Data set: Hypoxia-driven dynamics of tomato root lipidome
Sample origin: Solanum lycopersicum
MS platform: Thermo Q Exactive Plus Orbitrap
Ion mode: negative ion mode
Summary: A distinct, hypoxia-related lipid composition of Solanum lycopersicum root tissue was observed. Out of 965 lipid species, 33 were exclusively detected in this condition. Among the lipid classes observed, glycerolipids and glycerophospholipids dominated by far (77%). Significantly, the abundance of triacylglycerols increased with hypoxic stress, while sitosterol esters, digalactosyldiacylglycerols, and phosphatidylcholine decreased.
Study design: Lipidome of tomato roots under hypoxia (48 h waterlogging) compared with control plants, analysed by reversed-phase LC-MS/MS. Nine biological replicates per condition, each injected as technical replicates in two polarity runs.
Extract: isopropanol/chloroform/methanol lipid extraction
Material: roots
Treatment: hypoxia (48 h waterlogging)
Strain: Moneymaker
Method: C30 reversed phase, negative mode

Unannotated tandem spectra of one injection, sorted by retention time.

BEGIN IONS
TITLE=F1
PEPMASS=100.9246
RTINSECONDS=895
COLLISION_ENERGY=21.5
99.9243 36
100.9246 32
100.9321 100
101.0229 1
END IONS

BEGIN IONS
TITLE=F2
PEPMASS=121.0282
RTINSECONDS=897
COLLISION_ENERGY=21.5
94.0281 5
117.1230 3
121.0282 100
END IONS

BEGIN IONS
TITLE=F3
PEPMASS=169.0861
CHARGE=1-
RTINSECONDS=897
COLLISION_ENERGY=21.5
78.9882 5
83.0485 5
97.0645 13
125.0594 11
125.0959 100
169.0858 38
END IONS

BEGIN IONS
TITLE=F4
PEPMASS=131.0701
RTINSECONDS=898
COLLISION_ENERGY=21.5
71.0763 6
71.0816 17
71.0856 11
71.0887 6
85.0644 13
87.0437 26
98.9372 7
99.9244 35
113.9249 100
131.0701 25
END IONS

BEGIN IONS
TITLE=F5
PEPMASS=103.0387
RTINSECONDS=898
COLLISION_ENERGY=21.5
57.0332 100
60.9472 9
70.0548 23
70.0590 53
88.8807 7
99.9244 21
100.9246 22
103.0387 23
END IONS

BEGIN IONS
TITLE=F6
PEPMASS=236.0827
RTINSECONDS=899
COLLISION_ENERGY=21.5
91.9298 20
103.9188 14
128.8695 7
145.9301 8
174.0091 28
176.0242 77
178.0396 100
236.0830 29
END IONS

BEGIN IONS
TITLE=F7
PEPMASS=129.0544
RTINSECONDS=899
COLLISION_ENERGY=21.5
70.0640 100
85.0281 37
99.9243 58
101.0235 14
129.0546 25
END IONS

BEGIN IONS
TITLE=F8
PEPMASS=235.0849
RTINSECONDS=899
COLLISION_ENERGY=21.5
90.9321 46
103.9188 29
115.1376 20
128.9846 26
145.0158 100
146.9587 78
155.0648 18
160.8403 16
163.0760 23
178.0394 26
197.1348 18
202.9392 19
END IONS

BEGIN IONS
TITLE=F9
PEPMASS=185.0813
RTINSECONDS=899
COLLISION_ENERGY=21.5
79.9998 7
107.8755 9
123.0804 11
125.0961 23
127.8888 7
140.8989 33
141.0907 71
156.8939 100
185.0809 71
END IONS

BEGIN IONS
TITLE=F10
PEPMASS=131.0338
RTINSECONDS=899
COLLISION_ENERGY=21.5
53.0203 5
85.0642 8
87.0437 40
98.9065 5
98.9382 6
99.9244 28
113.9249 100
131.0338 11
END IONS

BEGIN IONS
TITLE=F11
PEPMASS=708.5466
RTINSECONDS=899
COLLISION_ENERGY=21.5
67.0232 2
118.9987 2
140.0103 3
165.8955 2
219.2749 4
241.2171 51
287.2864 100
287.3187 5
288.2928 29
355.1215 2
438.2642 12
507.9600 2
708.5455 49
END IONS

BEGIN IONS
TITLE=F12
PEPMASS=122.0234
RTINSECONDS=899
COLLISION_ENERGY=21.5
53.0068 10
94.0285 34
122.0237 100
END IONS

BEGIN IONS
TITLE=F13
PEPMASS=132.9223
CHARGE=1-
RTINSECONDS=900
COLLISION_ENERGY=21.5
71.0772 2
100.9322 9
115.9194 100
116.9195 4
132.9222 20
END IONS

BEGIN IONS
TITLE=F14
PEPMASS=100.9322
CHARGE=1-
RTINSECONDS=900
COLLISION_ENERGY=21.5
99.9244 30
100.9247 26
100.9322 100
101.0235 1
END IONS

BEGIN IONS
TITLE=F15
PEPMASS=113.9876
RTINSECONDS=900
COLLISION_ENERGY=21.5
65.0896 2
68.9943 100
69.9976 82
79.9637 2
97.9300 22
105.8553 2
113.9876 17
END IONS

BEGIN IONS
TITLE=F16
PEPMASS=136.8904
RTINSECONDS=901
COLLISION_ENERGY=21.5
51.9192 3
93.0333 29
136.8906 100
END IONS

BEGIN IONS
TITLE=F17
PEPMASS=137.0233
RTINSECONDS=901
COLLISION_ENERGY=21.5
70.8846 56
93.0331 100
104.9543 11
108.0200 28
137.0233 98
END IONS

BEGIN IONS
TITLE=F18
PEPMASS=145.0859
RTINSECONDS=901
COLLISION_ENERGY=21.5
83.0488 3
99.0799 1
99.9243 4
100.9322 35
101.0595 4
101.9324 3
115.9194 100
116.9195 10
116.9273 4
132.9229 1
145.0863 2
END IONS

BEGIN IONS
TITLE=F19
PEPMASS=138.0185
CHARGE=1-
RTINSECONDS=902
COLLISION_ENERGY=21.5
56.0261 3
58.0150 3
70.0903 23
108.0204 9
123.1524 2
138.0185 100
END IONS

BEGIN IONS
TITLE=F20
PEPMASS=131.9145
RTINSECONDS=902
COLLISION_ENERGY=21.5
99.9243 6
100.9322 6
115.9194 100
END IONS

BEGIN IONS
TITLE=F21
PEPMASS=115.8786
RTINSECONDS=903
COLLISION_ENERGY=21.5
70.9379 10
99.9244 100
115.8788 5
END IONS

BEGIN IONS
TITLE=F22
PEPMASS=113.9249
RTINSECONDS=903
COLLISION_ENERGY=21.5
57.0329 1
59.0488 1
68.9942 52
69.9976 50
86.9270 1
97.9299 12
113.9249 100
END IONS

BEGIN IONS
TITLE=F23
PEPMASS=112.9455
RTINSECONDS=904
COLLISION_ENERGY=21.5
59.0487 1
68.9942 100
END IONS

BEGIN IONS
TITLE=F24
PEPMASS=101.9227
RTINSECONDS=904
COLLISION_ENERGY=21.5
57.0332 4
77.9265 3
99.9244 100
101.9227 96
END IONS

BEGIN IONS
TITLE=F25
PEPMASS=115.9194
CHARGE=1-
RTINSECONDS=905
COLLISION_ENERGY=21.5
99.9244 12
115.9194 100
END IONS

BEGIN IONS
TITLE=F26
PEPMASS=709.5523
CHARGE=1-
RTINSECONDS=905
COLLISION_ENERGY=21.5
140.0107 2
241.2171 32
287.2865 1
288.2927 100
420.2523 1
438.2626 7
709.5521 44
END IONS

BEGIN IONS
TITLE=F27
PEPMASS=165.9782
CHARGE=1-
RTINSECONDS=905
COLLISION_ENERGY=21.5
52.9577 1
104.0168 1
127.8302 1
165.9781 100
END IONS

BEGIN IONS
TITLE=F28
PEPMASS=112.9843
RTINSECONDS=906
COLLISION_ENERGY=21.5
59.0488 1
68.9943 100
69.8956 2
112.9843 10
END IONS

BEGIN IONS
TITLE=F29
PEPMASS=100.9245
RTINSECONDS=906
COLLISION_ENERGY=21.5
83.9293 2
100.9247 100
END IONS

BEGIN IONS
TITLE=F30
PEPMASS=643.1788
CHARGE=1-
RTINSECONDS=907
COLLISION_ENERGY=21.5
52.0469 2
60.9788 2
64.0897 2
75.0899 2
100.9322 19
115.9193 40
136.9993 1
139.0901 2
158.9745 100
END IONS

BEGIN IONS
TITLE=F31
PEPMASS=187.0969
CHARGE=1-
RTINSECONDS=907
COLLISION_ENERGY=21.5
59.0123 3
70.0573 15
70.0614 4
99.9245 4
100.9321 2
101.0228 2
115.9192 3
125.0959 47
142.8974 10
143.0698 3
143.8979 10
158.8920 14
159.8930 18
187.0969 100
END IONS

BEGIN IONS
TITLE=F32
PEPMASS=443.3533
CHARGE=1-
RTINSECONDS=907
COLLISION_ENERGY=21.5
68.8828 46
112.8847 2
187.2175 2
221.9131 2
443.3532 100
END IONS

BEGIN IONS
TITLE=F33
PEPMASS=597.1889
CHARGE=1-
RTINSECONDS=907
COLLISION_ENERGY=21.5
54.0444 4
100.9321 21
112.9841 12
115.9195 43
128.0373 3
158.9746 100
196.7890 3
302.9058 3
369.3531 4
396.3173 4
414.1739 4
555.8328 4
567.5500 3
588.7186 3
END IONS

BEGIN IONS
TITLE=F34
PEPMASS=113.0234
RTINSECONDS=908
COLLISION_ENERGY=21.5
59.0488 1
68.9943 100
END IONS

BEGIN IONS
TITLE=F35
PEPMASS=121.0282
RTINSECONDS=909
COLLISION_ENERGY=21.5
73.9791 3
121.0282 100
END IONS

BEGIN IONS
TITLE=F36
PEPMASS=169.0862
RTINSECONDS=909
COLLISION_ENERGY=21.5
53.0584 5
97.0643 11
125.0595 14
125.0958 100
126.0986 6
138.8857 7
155.0034 6
169.0861 49
END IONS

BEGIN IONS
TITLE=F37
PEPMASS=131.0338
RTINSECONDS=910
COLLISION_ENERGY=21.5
73.0917 3
85.0646 6
87.0437 19
98.9376 5
99.9241 24
113.0234 4
113.9249 100
131.0339 10
END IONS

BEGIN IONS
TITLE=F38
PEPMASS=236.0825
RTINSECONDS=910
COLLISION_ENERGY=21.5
62.9887 7
85.0746 7
91.9298 21
103.1391 7
103.9187 28
107.9249 14
133.9767 8
145.9313 7
174.0083 22
176.0244 83
178.0403 100
178.1129 6
204.9391 8
236.0829 19
END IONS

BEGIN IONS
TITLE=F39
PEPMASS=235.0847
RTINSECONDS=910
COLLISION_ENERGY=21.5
85.9913 15
89.9239 17
90.0525 14
90.9320 57
102.9319 27
106.9275 26
128.9842 34
145.0159 100
146.9585 63
173.0107 22
178.0401 20
202.9392 33
END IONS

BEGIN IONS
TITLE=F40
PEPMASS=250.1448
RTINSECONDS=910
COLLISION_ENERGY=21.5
59.9197 4
65.9979 3
71.0258 11
71.0299 6
103.9191 6
112.0139 4
112.9848 3
134.9861 4
204.9797 5
205.9899 5
208.1526 4
244.1436 3
247.1892 3
250.1448 100
END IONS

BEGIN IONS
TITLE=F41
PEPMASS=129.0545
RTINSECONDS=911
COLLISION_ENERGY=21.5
55.9483 16
85.0279 70
87.9677 17
90.1011 17
99.9242 100
101.0227 20
129.0549 22
END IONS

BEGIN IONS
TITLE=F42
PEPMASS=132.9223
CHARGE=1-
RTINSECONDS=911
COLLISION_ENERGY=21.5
71.0766 2
100.9322 9
115.9194 100
116.9198 4
132.9222 18
END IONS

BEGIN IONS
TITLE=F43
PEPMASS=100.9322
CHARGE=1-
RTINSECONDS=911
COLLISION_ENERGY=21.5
99.9244 27
100.9247 23
100.9322 100
100.9665 1
END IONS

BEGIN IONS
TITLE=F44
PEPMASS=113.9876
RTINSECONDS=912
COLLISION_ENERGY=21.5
57.0330 2
59.0488 2
68.9943 100
69.9976 91
97.9299 33
113.9875 16
END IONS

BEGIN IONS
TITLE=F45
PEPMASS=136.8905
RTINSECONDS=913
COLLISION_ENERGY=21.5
70.0899 20
93.0332 24
136.8906 100
END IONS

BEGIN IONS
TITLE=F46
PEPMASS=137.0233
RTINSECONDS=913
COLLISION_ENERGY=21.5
72.9023 10
93.0332 89
93.0440 14
108.0201 18
137.0234 100
END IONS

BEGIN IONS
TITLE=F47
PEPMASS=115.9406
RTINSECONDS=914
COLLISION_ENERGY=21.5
69.2103 35
99.9243 100
END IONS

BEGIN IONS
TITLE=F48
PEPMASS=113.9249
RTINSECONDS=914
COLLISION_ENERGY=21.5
57.0331 1
59.0486 1
65.0493 1
68.9942 41
69.9976 38
89.9965 1
97.9298 10
113.9249 100
END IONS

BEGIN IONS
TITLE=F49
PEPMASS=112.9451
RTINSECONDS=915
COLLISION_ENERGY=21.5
59.0488 1
68.9942 100
END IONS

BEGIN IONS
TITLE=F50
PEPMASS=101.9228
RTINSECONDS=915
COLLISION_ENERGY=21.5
99.9244 100
101.9227 76
END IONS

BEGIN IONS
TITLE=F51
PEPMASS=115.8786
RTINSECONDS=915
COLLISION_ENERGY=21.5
70.5406 15
99.9243 100
END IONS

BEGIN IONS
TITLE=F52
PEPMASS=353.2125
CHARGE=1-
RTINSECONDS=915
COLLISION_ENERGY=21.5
77.9289 3
121.9804 3
191.9700 3
353.2126 100
END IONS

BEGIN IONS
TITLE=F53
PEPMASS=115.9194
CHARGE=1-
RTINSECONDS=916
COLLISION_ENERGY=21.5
99.9244 12
115.9194 100
END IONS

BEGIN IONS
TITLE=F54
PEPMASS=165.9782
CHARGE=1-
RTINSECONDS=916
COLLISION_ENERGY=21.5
70.0791 7
70.0833 2
121.9012 1
165.9781 100
END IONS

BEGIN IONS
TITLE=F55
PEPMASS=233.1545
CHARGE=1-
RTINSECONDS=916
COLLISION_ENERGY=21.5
56.9576 1
83.0486 1
108.0641 1
115.8799 1
115.8881 1
153.0329 1
188.9412 2
233.1541 100
END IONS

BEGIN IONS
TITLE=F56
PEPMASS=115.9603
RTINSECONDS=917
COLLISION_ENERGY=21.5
99.9243 100
END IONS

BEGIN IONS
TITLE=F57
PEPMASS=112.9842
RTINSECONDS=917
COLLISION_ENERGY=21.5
68.9943 100
69.8931 2
112.9843 9
END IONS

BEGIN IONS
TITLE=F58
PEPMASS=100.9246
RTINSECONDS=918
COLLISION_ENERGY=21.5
99.9244 32
100.9025 1
100.9247 28
100.9322 100
100.9651 1
END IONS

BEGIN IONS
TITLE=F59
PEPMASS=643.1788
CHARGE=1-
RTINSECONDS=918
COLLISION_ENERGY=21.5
52.9965 1
62.9093 1
63.9240 1
99.9245 2
100.9322 22
112.9839 1
115.9194 51
116.9272 1
128.1179 1
158.9745 100
323.7387 2
409.9582 1
END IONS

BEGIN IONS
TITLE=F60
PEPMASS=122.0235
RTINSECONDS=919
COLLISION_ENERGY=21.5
56.9656 9
71.0748 11
71.0806 38
71.0847 21
71.0877 17
94.0284 26
122.0235 100
END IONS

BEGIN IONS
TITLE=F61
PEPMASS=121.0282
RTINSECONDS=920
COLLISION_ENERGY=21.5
68.8788 15
68.8829 74
94.0285 8
121.0282 100
END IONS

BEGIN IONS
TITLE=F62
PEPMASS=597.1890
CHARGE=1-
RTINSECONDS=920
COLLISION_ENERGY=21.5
100.9323 14
105.9550 3
112.9842 11
115.9195 40
143.1122 3
158.9745 100
305.2092 3
521.8055 3
END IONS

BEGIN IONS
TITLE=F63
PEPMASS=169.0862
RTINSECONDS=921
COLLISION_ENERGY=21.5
54.8918 6
71.0263 28
97.0646 6
125.0593 8
125.0959 100
169.0865 42
END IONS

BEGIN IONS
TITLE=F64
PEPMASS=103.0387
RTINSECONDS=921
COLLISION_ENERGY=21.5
57.0331 100
59.0487 16
99.9244 22
100.9244 33
103.0387 33
END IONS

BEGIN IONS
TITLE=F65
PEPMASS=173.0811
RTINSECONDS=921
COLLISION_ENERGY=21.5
59.0122 10
68.9136 25
68.9178 88
99.9245 13
111.0801 56
115.9194 17
116.9273 15
127.1116 8
129.0908 8
173.0812 100
END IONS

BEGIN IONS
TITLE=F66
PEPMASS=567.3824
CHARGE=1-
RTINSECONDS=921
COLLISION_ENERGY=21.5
63.0440 5
127.1347 1
225.0681 4
380.9687 1
418.0513 1
521.3409 15
567.3824 100
END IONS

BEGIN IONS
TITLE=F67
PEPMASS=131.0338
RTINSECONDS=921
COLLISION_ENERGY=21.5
70.0555 12
70.0598 33
77.0306 4
85.0642 9
87.0436 31
98.9376 12
99.9242 29
113.0231 6
113.9249 100
131.0335 8
END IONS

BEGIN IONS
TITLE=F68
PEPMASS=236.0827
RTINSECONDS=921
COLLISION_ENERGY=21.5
81.1114 7
81.8870 7
91.9300 21
103.9187 18
117.1543 7
174.0088 26
176.0244 81
178.0401 100
203.9391 9
204.9399 9
213.1833 7
236.0826 37
END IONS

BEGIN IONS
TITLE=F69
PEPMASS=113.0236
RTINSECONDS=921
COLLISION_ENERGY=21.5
59.0488 1
68.9942 100
END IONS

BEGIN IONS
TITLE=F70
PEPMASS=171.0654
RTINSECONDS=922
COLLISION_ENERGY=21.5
79.8735 14
95.9527 15
106.1325 14
127.0754 100
162.0381 15
171.0650 76
END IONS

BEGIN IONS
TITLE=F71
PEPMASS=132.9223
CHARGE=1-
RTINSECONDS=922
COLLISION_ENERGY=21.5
71.0788 1
100.9322 7
115.9194 100
116.9195 4
132.9222 18
END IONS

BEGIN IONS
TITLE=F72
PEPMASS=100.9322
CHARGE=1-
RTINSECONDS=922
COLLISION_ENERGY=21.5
70.4516 2
100.9321 100
END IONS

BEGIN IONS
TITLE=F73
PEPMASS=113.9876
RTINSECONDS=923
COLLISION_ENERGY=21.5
59.0489 3
68.9942 100
69.9976 88
97.9298 22
113.9877 17
END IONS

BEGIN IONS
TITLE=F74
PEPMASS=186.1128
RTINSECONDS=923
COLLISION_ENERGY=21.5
91.0792 4
125.0959 70
142.8971 14
158.8922 21
169.9376 3
186.1126 100
END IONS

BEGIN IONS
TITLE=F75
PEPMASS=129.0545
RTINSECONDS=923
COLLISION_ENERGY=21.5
84.9373 44
85.0280 82
99.9244 100
129.0541 40
END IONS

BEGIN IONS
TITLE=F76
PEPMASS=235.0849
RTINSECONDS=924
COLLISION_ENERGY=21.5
71.0807 59
71.0851 45
71.0883 29
90.9319 47
102.9321 30
118.9264 18
145.0158 100
146.9589 70
173.0112 22
176.0256 22
212.7534 15
END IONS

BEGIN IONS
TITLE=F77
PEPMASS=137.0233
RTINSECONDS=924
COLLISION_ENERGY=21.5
51.0707 9
93.0331 89
93.0441 17
108.0204 19
137.0233 100
END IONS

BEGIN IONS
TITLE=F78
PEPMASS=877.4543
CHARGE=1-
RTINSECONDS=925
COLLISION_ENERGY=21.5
226.0556 6
288.0230 6
514.5276 6
523.2185 10
525.2305 31
535.2125 13
541.2191 10
569.2175 100
579.2027 35
589.5873 6
665.8237 7
785.4429 61
877.4544 10
END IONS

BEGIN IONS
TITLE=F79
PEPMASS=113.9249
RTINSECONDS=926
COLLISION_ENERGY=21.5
57.0330 1
59.0488 2
68.9943 49
69.9976 48
97.9299 14
113.9249 100
END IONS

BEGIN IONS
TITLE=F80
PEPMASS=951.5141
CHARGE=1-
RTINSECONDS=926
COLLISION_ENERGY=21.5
78.9116 2
196.2057 2
196.7640 2
282.1749 2
555.1902 18
626.2079 2
627.2073 3
731.2516 2
905.5070 13
951.5131 100
END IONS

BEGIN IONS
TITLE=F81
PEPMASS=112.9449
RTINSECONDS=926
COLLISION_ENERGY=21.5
59.0487 1
68.9943 100
END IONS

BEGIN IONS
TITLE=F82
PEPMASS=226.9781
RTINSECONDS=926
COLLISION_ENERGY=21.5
80.8829 10
96.9427 9
112.9843 100
158.9749 15
209.1193 12
END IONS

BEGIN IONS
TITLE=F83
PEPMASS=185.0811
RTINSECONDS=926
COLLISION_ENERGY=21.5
125.0960 22
140.8988 57
141.0907 48
156.8938 100
185.0812 66
END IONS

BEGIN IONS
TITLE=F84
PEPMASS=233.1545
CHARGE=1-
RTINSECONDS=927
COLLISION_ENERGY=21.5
83.0486 1
100.1037 1
188.9405 2
233.1540 100
END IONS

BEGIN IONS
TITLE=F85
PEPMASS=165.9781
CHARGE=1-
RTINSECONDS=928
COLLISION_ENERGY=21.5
70.1645 8
165.9780 100
END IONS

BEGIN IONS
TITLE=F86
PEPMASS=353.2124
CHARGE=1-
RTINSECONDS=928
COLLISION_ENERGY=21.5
71.0812 13
71.0854 7
71.0886 6
139.9023 3
353.2126 100
END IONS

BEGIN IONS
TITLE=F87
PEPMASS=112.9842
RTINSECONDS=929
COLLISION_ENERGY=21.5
68.9943 100
112.9843 10
END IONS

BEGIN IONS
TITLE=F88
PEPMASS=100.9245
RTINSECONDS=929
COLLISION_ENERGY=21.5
68.8414 30
100.9246 100
END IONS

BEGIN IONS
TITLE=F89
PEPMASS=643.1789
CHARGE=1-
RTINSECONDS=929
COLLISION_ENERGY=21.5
57.9878 2
62.9473 2
100.9322 26
115.9194 48
125.8627 2
157.1289 2
158.9745 100
276.7145 2
END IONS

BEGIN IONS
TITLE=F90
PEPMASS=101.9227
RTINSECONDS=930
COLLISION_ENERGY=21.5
80.1000 3
99.9243 100
101.9227 75
END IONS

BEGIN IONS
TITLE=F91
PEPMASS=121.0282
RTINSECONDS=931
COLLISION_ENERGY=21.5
94.0285 6
121.0282 100
END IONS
